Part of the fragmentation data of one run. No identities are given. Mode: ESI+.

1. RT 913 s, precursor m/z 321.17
(304.082,4); (303.129,100); (293.116,6)
(285.131,19); (275.146,20); (261.082,7)
(257.239,8)

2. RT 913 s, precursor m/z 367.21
(350.071,13); (349.060,100); (331.160,22)
(323.230,5); (322.101,6); (321.082,14)
(313.162,5); (307.020,6); (305.243,7)
(303.207,7)

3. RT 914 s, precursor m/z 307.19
(289.063,100); (271.064,15); (261.095,13)
(251.062,15); (249.132,46); (233.057,12)
(231.055,18); (207.120,62); (189.116,18)
(150.991,27)

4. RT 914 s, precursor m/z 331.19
(313.075,100); (303.119,6); (295.104,9)
(287.232,5); (285.125,17); (271.111,8)
(257.097,5); (231.037,11)

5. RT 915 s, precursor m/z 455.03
(437.072,100); (436.091,33); (419.132,12)
(411.222,5); (410.106,6); (409.023,11)
(408.259,5); (391.033,7); (327.024,13)
(309.018,19)

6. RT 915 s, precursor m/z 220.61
(206.116,11); (204.146,12); (203.073,100)
(201.970,57); (192.957,19); (192.093,18)
(179.085,19); (175.100,17); (173.963,13)
(161.057,16)

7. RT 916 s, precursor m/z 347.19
(329.109,100); (319.110,5); (311.071,17)
(303.145,5); (301.159,14); (287.116,7)
(283.216,7); (174.052,5)

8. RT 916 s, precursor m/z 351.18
(334.012,8); (333.112,100); (322.992,6)
(315.066,18); (305.175,14); (297.075,4)
(291.196,8); (287.173,6); (271.081,4)

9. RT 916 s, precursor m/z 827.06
(809.223,100); (808.317,99); (791.473,12)
(790.497,10); (783.249,11); (782.344,14)
(764.649,9); (764.144,10); (755.660,9)
(656.547,8)

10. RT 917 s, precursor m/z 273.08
(273.081,14); (255.018,30); (245.165,5)
(230.989,10); (227.052,12); (226.172,24)
(189.149,9); (178.968,5); (152.912,100)
(146.993,88)

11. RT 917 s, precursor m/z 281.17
(264.104,7); (263.042,100); (253.198,7)
(249.156,4); (245.129,16); (239.095,7)
(237.090,5); (235.166,18); (222.999,4)
(221.181,9)

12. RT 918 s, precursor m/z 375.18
(358.149,8); (357.123,100); (356.189,15)
(347.158,6); (339.115,16); (331.171,5)
(330.126,4); (329.060,19); (315.107,9)
(311.201,8)

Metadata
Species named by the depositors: Coral reef sea water
Acquired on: 7T LTQ FT Ultra, Thermo Fisher Scientific
Method: reverse phase LC, positive ESI, FT-ICR
Treatment: off reef seawater
Setting: near-shore hard bottom reef
Material: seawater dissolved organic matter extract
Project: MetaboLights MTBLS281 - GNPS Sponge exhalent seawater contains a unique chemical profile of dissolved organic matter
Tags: Coral reef sea water
MassIVE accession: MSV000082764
